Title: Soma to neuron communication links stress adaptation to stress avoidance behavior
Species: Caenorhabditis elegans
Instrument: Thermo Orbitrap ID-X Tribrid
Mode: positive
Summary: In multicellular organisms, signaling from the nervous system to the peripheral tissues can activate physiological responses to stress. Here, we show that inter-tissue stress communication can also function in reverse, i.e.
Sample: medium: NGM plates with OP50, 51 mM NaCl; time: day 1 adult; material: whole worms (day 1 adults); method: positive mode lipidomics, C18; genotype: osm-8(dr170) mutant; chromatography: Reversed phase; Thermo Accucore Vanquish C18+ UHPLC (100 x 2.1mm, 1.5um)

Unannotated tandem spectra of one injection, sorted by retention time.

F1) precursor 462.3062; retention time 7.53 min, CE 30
59.0607 46
73.9117 39
88.1121 100
97.0638 49
102.1276 71
123.0798 35
149.8859 36
205.9973 35
438.0886 39

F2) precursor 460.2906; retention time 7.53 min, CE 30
59.0603 31
61.9820 33
74.0965 28
88.1122 84
97.0644 39
102.1274 60
119.0859 78
159.0656 100
212.2250 27
234.9555 29
237.7685 30
383.3161 66

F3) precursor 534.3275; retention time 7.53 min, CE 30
59.0605 51
88.1119 100
210.9063 45
386.1279 49
448.4035 50

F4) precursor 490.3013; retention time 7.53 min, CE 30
59.0603 29
88.1121 100
95.0203 25
196.7132 29

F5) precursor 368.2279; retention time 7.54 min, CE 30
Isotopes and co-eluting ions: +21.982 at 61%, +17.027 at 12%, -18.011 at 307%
127.7778 100
349.4373 100

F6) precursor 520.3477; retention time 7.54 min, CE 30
59.0602 44
88.1122 100
163.1116 41
384.4743 39

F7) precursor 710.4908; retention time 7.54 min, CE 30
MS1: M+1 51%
88.9771 18
323.0397 15
403.4245 17
470.9677 17
497.2465 15
535.3003 32
569.4651 22
591.3619 64
647.4226 100

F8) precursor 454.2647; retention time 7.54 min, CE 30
57.4141 47
64.3936 49
64.4556 51
77.6231 61
88.1118 100
132.3566 54
209.8701 48

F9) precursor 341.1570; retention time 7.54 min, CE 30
62.4843 45
63.8909 41
74.2069 43
122.2627 40
183.0628 41
294.5723 38
341.1532 100

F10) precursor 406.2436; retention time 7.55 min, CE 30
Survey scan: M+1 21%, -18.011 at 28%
88.1123 100
97.0643 54
119.0909 35
259.2566 41
366.3139 34

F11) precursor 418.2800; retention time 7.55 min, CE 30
59.0605 43
88.1123 100
228.8619 33
254.2927 31

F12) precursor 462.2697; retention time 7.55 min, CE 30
57.0508 31
88.1121 100
97.0639 31
102.1274 42
115.0742 28
155.1059 30

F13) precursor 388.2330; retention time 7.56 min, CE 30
88.1119 100
102.1287 14
119.0927 16
190.9817 14
257.7935 15

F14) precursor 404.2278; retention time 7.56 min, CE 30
62.4390 37
88.1119 100
97.0648 54
102.4119 40
309.6313 36
316.5073 31

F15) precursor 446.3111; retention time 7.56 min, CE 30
59.0605 36
70.8772 26
74.0964 29
88.1121 100
102.1286 30
168.2146 26

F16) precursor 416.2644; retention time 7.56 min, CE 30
88.1118 100
102.1278 62
162.9691 31
234.8523 30
243.0544 28

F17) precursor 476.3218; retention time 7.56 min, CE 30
59.0604 57
88.1117 100
136.1070 43
165.9695 41
313.7867 48
387.6983 45

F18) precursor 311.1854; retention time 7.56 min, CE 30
56.4210 84
90.6166 90
137.0970 100
157.9269 84

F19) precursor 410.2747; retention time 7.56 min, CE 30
59.7021 100
135.4447 75

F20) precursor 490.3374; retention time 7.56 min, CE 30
59.0604 30
74.0959 29
88.1121 100
97.0645 30
105.1359 26
134.8288 30

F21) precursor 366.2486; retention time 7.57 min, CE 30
111.9201 29
148.9453 27
284.2943 100

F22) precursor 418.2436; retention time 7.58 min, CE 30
52.7546 23
74.0965 32
84.2889 24
88.1119 100
125.4115 27
156.6723 28
204.3920 24

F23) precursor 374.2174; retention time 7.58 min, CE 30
74.0962 54
88.1119 100
109.0652 53
123.0802 56
149.0407 46
183.0095 47
306.0502 52
346.8784 54

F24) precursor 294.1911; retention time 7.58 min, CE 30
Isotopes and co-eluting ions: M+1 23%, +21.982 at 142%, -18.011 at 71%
52.9094 88
62.4989 100
117.7698 98
255.1457 92

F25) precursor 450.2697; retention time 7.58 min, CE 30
59.0604 51
82.1068 32
88.1121 100
97.0651 47
99.0435 27
177.9342 31
193.8705 35
400.7199 35

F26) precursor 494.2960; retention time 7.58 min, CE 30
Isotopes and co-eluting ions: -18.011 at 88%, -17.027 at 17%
59.0603 100
71.9970 66
74.0959 77
97.0648 76
156.1804 69
186.0784 65
203.8660 60
389.4414 79

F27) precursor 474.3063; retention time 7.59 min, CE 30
54.9982 43
59.0603 51
65.9677 35
88.1119 100
108.0809 36
182.1330 34
218.2318 33
323.3698 39

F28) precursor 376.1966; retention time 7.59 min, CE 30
61.0379 37
69.0316 42
88.1120 100
111.0793 40
149.8409 39

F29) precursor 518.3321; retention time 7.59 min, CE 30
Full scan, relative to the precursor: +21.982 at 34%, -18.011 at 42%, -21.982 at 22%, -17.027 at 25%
59.0603 49
63.8826 37
88.1117 100
203.1278 33

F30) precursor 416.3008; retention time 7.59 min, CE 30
75.9005 37
88.1121 100
250.8929 40
288.7834 35

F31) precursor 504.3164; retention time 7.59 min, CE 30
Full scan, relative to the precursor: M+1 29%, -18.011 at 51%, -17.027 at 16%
88.1120 100
102.0021 25
141.8972 26
301.7004 29

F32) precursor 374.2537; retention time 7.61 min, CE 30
59.0605 40
74.0962 45
88.1121 100
122.0698 36
192.8615 25
370.1958 25

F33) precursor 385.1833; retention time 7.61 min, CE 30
83.0270 48
88.1121 81
97.0648 66
109.0647 100
123.0415 61
301.7225 56

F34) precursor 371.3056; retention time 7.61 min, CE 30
88.1118 65
111.0437 46
129.0548 93
133.0758 100
161.9653 41
260.0281 36

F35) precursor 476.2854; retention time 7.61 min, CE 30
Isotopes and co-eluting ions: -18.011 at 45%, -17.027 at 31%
54.9838 63
59.0605 71
88.1122 100
102.1277 66
283.3159 61

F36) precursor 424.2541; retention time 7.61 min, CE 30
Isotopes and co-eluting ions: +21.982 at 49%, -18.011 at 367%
62.9708 95
98.8196 100
162.6471 89
198.7947 92

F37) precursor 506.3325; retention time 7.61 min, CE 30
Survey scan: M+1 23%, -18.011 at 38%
59.0602 33
64.0032 40
88.1120 100
117.5051 33
306.5475 31
315.5177 37

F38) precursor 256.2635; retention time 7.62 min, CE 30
111.0437 17
123.9366 16
179.1073 16
221.1164 16
256.2641 100

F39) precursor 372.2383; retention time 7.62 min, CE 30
67.0332 38
88.1120 100
91.9135 31
102.1272 51
111.0443 41

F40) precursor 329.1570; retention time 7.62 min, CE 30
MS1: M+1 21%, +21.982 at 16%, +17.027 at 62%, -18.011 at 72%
54.1981 94
55.0882 92
65.8800 95
150.5303 100

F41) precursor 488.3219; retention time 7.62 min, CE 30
88.1123 100
102.1276 39
125.8394 33
153.1673 35
377.6782 33

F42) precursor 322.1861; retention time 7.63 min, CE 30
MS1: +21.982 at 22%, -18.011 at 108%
89.5975 88
120.3275 88
169.3572 100
234.2224 92
316.1803 95

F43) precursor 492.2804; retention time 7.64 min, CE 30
59.0605 78
88.1121 88
102.1278 100
113.0604 54
263.0907 43

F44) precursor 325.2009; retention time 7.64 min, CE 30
102.7950 98
108.1996 90
123.0808 100

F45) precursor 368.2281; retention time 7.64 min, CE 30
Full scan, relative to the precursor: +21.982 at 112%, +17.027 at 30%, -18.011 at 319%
87.0308 100
97.0655 92
164.7919 91
234.1110 85

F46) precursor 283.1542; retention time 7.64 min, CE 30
65.7119 89
71.6320 100
77.3281 100
81.7325 89
104.8231 96

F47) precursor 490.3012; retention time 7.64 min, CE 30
70.9389 35
88.1119 100
93.9688 28
96.0116 33
146.1029 31
152.0139 31
163.0506 39
323.1451 31
385.9268 33
422.9871 34

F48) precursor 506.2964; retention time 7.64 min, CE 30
59.0604 25
88.1121 100
94.7426 25
99.0435 24
113.6066 24

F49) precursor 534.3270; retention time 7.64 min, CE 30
60.2493 80
74.8101 79
81.1188 81
88.1119 100
102.6914 85
123.6755 81
145.9406 86
210.7449 77
254.1993 85

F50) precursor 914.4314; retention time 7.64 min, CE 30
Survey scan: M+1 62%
98.9334 9
119.0855 100
184.0719 14
341.1312 19
362.1991 12
395.2390 13
539.1791 15
576.4600 13
673.2480 16
751.2835 15
791.3097 13
869.3757 89

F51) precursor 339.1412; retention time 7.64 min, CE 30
56.9346 68
164.2149 65
253.8626 73
256.2643 100

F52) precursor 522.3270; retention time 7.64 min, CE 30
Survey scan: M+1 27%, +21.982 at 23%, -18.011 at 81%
63.9825 82
88.1118 94
99.0436 100
356.0534 70

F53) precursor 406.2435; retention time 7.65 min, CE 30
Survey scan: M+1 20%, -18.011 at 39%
54.2982 75
88.1121 100
112.7690 89
182.5976 76
227.1865 67
264.7367 75

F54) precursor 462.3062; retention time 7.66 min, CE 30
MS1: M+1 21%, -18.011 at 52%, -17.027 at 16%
59.0604 55
88.1120 100
99.0437 57
102.1274 60
149.0219 48

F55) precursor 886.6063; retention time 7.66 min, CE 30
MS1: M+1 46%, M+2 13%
119.0845 3
184.0519 3
184.0733 100
184.0945 3
828.5495 5

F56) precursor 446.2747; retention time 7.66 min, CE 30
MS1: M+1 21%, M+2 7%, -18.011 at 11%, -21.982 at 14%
61.2802 25
69.4131 26
74.7589 26
88.1121 100
316.5649 26
343.0505 23
366.2108 23

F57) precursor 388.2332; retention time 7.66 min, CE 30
52.8629 16
54.8190 22
79.1427 17
88.1120 100
123.0807 21

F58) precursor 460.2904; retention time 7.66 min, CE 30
59.0604 46
66.9725 38
88.1120 96
103.9630 42
119.0852 49
157.1263 37
159.0660 100
223.8582 37
240.0435 36
269.7221 40
341.1826 35
346.2211 38
383.3183 48
410.7742 37

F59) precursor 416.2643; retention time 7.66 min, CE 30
57.5026 46
82.8075 39
83.1592 50
84.0642 39
88.1121 100
102.1278 56
135.4723 48
142.7219 49
151.2292 36
151.6351 43

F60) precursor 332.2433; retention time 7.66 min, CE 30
72.3246 47
88.1120 100
106.3294 48
135.2391 47
150.5636 45
169.0863 48
230.4790 47

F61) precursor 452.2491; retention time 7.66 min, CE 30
53.9617 87
86.4336 100
113.6469 91
126.5865 90
143.1293 87
359.3984 88

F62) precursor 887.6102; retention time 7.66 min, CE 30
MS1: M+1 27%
124.9994 4
129.1605 4
184.0732 100
185.0768 10
411.4635 4
486.2016 4
576.9027 5
814.3201 5
842.7488 5

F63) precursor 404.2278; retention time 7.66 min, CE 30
66.5869 24
88.1120 100
97.0642 35
105.7379 24
116.1680 22
278.9802 23

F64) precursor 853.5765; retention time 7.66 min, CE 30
146.9817 9
184.0732 100
185.0774 12
236.7885 5
387.8154 4
441.5180 4
669.4769 6
670.4793 19
835.5664 4

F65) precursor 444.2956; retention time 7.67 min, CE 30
59.0605 47
88.1120 100
209.7709 45
427.1218 51

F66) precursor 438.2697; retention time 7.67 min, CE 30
59.0603 97
130.8732 92
177.9051 90
213.7846 93
239.1476 100
373.2001 87
428.0381 81

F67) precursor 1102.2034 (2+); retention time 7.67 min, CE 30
166.1587 29
184.1703 15
202.1078 11
337.1699 6
367.2598 10
933.1136 7
1083.7235 77
1084.2125 100
1084.7078 62
1416.8763 7
1537.4865 7
1701.0979 8
2001.2638 14
2002.2977 13

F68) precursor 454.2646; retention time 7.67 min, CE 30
61.7942 73
78.2099 78
78.2159 92
88.1123 100
174.5729 79

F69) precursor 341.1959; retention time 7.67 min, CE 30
58.4687 79
62.7770 100
70.3436 90
101.2946 90
132.2258 88
152.2137 76
209.0803 95

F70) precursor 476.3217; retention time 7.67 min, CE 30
57.1420 85
59.0991 98
85.1794 97
87.7677 87
126.6537 84
176.7674 98
178.0055 93
217.4056 92
448.2328 100

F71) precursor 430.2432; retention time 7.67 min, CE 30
79.9057 27
87.1188 25
88.1121 100
121.1007 27

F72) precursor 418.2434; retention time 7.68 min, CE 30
74.0966 30
88.1120 100
96.8959 30
139.0500 28
226.1790 27

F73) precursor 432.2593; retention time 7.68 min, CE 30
88.1117 100
119.0857 25
274.0715 22
355.2823 24

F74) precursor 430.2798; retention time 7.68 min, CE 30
88.1120 100
122.0708 55
127.0704 51
338.6786 60

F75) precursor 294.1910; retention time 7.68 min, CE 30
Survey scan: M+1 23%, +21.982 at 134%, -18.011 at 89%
55.8846 100
60.7363 84
64.6918 100
115.7558 93
161.7472 84

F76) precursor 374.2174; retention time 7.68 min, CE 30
88.1120 100
185.8066 47
288.1263 38
308.3469 56

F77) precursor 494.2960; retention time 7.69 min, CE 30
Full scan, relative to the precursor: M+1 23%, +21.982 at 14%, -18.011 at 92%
56.2209 77
78.9560 100
86.9737 83
103.6051 96
462.2222 95

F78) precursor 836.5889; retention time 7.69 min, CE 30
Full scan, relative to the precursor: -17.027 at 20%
184.0733 100

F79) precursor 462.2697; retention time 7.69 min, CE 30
88.1121 100
97.0653 53
102.1277 86
164.9094 56
404.3655 59

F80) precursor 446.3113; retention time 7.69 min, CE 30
54.9954 25
68.0844 22
88.1120 100
189.0696 25

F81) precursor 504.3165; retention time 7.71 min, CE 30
54.0570 30
88.1120 100
97.0648 43
127.9191 29
292.1020 32
338.2133 31

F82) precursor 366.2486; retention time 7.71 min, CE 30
53.9538 61
284.2951 100
353.3825 52

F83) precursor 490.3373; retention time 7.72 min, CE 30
59.0605 30
88.1121 100
171.1374 28
258.1832 28

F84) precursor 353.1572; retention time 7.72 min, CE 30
73.5773 94
120.0143 100
122.6299 88
168.3404 87
276.0052 91
304.4260 88

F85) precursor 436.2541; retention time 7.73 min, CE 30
63.6983 10
116.5521 12
149.0235 100
167.0345 23
242.0796 11

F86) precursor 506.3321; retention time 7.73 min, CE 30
54.8883 28
59.0602 33
76.6121 27
78.6851 30
83.7904 36
88.1118 100
91.4500 32
400.7641 34

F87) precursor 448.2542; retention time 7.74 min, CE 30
57.4978 14
88.1120 100
114.4072 14
352.4467 15

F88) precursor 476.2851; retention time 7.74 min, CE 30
59.0604 81
74.0963 70
88.1117 100
99.0446 53
123.0808 64
230.1142 73
320.0515 58

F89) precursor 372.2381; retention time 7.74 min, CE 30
79.0296 26
88.1120 100
102.1271 44
103.0624 29
111.0440 38
223.2588 30

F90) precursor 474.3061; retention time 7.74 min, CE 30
73.8734 34
84.6191 30
88.1121 100
99.0440 39
126.2383 28
137.4011 29
188.3358 34
248.0851 28

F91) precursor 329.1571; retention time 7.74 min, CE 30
60.0298 98
97.5483 82
138.1689 92
159.5014 94
324.1013 100
